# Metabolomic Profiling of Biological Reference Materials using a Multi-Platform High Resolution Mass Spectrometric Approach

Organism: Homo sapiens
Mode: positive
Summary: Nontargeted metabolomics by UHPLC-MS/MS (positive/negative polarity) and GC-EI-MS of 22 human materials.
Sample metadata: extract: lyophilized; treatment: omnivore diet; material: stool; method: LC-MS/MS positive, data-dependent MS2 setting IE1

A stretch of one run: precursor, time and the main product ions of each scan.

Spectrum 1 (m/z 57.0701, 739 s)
53.003  100

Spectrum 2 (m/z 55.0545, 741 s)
51.023  1
53.003  19
53.039  37
55.055  100

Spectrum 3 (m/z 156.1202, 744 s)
52.959  2
72.937  5
73.938  4
77.042  9
86.097  3
90.948  6
92.079  6
93.037  4
105.073  100
113.964  7
115.964  3
119.986  3
121.068  4
131.975  4
132.976  3
133.104  29

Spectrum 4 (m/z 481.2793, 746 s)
99.044  60
139.076  23
233.153  13
253.158  14
307.171  13
329.213  14
349.217  13
363.232  17
367.188  32
367.230  30
381.241  23
383.350  19
385.238  23
391.228  30
399.253  22
403.248  42
409.237  74
421.257  47
427.248  85
435.274  32
445.258  31
463.269  100

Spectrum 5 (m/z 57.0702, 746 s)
53.003  100

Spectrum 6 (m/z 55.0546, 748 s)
51.023  1
51.997  1
53.003  21
53.039  35
55.055  100

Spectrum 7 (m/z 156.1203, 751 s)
72.937  4
77.042  12
92.081  4
93.037  7
105.073  100
111.033  4
113.964  5
114.966  6
115.964  5
121.068  4
128.089  3
132.977  4
133.104  30
138.092  3

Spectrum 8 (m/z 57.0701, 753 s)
53.003  100

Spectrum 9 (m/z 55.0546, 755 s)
51.023  2
53.003  20
53.039  38
55.055  100

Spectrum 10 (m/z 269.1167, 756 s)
107.049  2
121.065  4
147.080  1
163.075  1
175.075  63
197.115  3
223.111  1
227.106  3
251.106  48
269.114  100

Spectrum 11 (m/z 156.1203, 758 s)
58.957  2
69.070  3
72.937  5
77.042  8
90.948  3
93.037  5
95.051  3
95.086  3
105.073  100
113.964  4
114.966  4
115.964  3
121.068  4
133.104  31
138.092  3
142.047  4

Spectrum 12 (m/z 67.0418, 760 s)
53.003  28
58.112  24
58.536  25
65.039  100

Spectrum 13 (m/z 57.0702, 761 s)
53.003  100

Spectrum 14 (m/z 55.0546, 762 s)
51.023  2
53.003  18
53.039  37
55.055  100

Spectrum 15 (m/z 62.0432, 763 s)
51.416  3
59.521  6
62.043  100

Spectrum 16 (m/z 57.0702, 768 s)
53.003  100

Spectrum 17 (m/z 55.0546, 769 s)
51.023  1
53.003  19
53.039  37
55.055  100

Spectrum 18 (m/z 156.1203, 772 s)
69.070  3
72.937  5
73.938  3
75.026  3
77.042  9
93.037  6
100.964  3
105.073  100
113.964  5
114.055  3
114.967  5
115.094  3
115.964  3
123.084  5
131.974  4
132.977  4
133.104  31
140.152  3

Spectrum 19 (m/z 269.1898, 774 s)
67.054  14
81.070  27
83.086  8
93.070  17
95.086  10
105.070  8
107.086  11
121.101  7
131.085  6
133.101  8
135.117  7
145.101  8
149.132  20
159.117  15
177.127  9
195.117  10
195.138  8
201.102  6
227.179  8
241.195  7
251.180  14
269.193  100

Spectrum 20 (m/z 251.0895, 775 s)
81.070  1
195.117  4
205.134  3
210.140  2
222.091  3
223.095  45
223.181  1
251.090  100

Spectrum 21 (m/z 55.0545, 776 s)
51.023  1
53.003  16
53.039  37
55.055  100

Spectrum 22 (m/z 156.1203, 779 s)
69.070  3
72.937  4
77.042  11
84.081  2
87.062  3
92.080  3
93.037  6
95.086  3
105.073  100
110.097  3
113.964  6
114.966  5
121.068  4
123.084  4
131.974  5
132.977  3
133.104  37

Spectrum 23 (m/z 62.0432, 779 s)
62.037  63
62.043  100

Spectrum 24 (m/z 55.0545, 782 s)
51.023  1
53.003  18
53.039  37
55.055  100

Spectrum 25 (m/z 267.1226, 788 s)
92.077  2
109.101  2
147.079  6
149.096  2
165.055  9
173.095  3
189.091  3
193.048  4
193.122  2
203.105  5
205.123  14
207.101  28
211.060  15
221.118  6
223.112  2
223.133  36
225.112  100
231.100  3
239.125  4
249.112  64
267.121  53

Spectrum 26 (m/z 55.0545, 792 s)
50.752  1
53.003  15
53.039  37
55.055  100

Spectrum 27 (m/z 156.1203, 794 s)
72.937  23
73.937  9
77.042  8
87.062  2
90.948  15
91.948  6
93.037  5
96.052  2
105.073  100
108.958  3
113.964  26
114.965  27
115.094  2
115.964  5
121.068  3
123.084  4
128.089  2
131.974  16
132.976  20
133.104  30
133.975  3

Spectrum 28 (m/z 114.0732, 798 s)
72.937  100
73.047  3
90.948  56
91.057  12
108.958  13

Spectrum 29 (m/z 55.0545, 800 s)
51.023  2
53.003  19
53.039  37
55.055  100

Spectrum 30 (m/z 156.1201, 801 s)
72.937  22
73.938  10
77.042  10
87.062  3
90.948  13
91.948  6
93.037  6
105.073  100
108.958  4
113.964  25
114.966  24
115.964  5
121.068  4
123.083  3
131.974  17
132.976  20
133.104  33
147.120  2

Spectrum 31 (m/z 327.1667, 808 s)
57.070  3
85.065  3
89.060  2
92.077  2
92.082  2
95.085  2
135.117  4
147.045  8
147.066  8
153.128  2
161.133  3
188.068  13
202.084  88
203.092  51
207.137  3
217.143  4
241.045  2
263.200  2
281.154  3
283.091  5
291.196  3
327.164  100

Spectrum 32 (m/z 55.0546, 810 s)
51.023  2
53.003  19
53.039  41
55.055  100

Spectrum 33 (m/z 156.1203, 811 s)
72.937  10
73.938  5
77.042  10
87.062  3
90.948  8
91.948  4
93.037  7
105.073  100
108.959  2
113.964  14
114.966  13
115.964  3
121.068  4
123.084  3
131.974  8
132.976  11
133.104  34

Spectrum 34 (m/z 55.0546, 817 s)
51.023  2
53.003  17
53.039  39
55.055  100

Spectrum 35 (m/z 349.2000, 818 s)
69.070  17
81.070  8
92.080  9
95.086  8
99.080  12
111.080  7
121.101  7
147.117  7
173.096  8
225.075  10
261.148  7
263.128  9
267.173  8
275.130  8
281.139  7
285.185  22
303.195  11
313.179  23
313.213  8
331.190  45
331.226  12
349.198  100

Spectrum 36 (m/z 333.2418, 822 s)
81.033  28
81.070  19
95.085  22
99.081  20
107.086  19
109.101  17
119.085  18
121.101  16
133.101  19
145.102  14
147.117  16
157.102  15
173.133  19
232.121  17
233.153  16
269.190  21
287.201  63
297.184  18
297.221  24
315.195  28
315.231  58
333.245  100

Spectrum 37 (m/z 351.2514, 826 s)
55.925  11
69.070  17
71.013  8
71.086  11
81.034  14
81.070  16
93.070  14
95.085  21
99.081  9
109.101  10
111.117  10
119.086  9
121.101  14
133.101  12
184.074  11
198.135  9
315.197  15
315.233  12
333.205  13
351.251  100

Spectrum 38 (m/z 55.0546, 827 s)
51.023  3
53.003  16
53.039  36
55.055  100

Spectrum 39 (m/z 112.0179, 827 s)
59.930  3
70.065  3
70.942  16
70.958  2
79.996  3
88.004  6
88.952  11
89.002  80
97.010  5
98.007  100
104.952  2
106.963  2
107.013  16
110.025  6

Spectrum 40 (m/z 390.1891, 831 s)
105.070  100
106.073  87
107.076  20
108.080  3
184.073  5

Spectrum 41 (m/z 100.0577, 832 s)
55.055  4
59.031  12
61.011  13
62.990  7
72.081  3
75.026  13
77.005  2
77.042  100
79.021  22
81.000  11
88.004  2
93.037  41
95.016  6
96.995  4
97.009  4
98.007  3
100.058  18

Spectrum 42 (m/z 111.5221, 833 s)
55.055  2
57.935  3
69.070  2
70.065  9
70.942  5
78.999  3
79.997  2
88.004  78
88.952  5
89.002  70
97.010  100
98.007  78
106.015  10
107.013  11
109.028  7

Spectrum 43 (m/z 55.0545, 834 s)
53.003  15
53.039  36
55.055  100

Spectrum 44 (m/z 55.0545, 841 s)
51.201  2
53.002  15
53.039  38
55.055  100

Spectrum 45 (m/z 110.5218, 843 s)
57.935  2
70.065  2
72.937  3
77.999  3
87.004  100
88.004  48
90.948  4
96.009  27
97.009  64
106.015  9
108.027  2

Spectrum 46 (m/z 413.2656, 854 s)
184.074  12
395.295  5
413.265  100

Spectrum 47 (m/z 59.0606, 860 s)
59.049  30
59.061  100
59.069  19

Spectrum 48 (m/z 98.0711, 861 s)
53.039  3
54.034  5
55.055  3
56.037  3
56.050  17
56.943  2
57.045  14
57.053  5
57.965  2
68.049  2
70.065  21
71.060  8
71.068  6
72.937  3
81.045  14
81.053  3
81.070  6
87.004  3
90.947  3
98.071  100

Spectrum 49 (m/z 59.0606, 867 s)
51.376  2
59.061  100

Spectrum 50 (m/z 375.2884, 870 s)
101.117  31
103.126  37
126.919  34
137.895  36
178.062  38
184.075  40
311.268  68
315.228  48
339.269  97
357.278  100

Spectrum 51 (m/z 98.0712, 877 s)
54.034  2
55.054  4
56.037  3
56.050  16
57.001  2
57.045  18
57.053  3
70.016  2
70.065  17
71.060  6
71.068  4
72.937  2
81.045  11
81.053  2
81.070  5
98.071  100

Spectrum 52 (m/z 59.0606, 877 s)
57.246  2
59.061  100

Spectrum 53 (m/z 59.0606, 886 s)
52.438  2
59.061  100

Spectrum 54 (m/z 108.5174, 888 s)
67.054  86
68.050  100
81.070  36
82.065  57
86.006  85
95.012  39

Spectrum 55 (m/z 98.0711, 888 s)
52.051  3
54.034  6
56.050  20
56.943  6
57.045  18
65.929  5
70.065  31
71.060  5
81.045  14
87.004  4
98.071  100

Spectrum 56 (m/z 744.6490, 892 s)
71.086  5
92.080  12
95.086  10
97.101  8
159.117  8
184.073  51
222.006  6
222.773  6
255.211  6
279.231  22
364.707  7
367.335  100
385.348  37
404.999  7

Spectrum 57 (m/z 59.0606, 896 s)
51.786  3
59.061  100

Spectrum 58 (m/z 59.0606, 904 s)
51.562  2
59.061  100

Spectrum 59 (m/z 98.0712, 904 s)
54.034  3
56.050  12
57.045  17
57.053  3
70.065  19
71.060  8
72.937  5
81.045  12
81.053  3
98.071  100

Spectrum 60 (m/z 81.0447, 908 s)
53.039  2
54.034  100
79.054  3
81.045  48
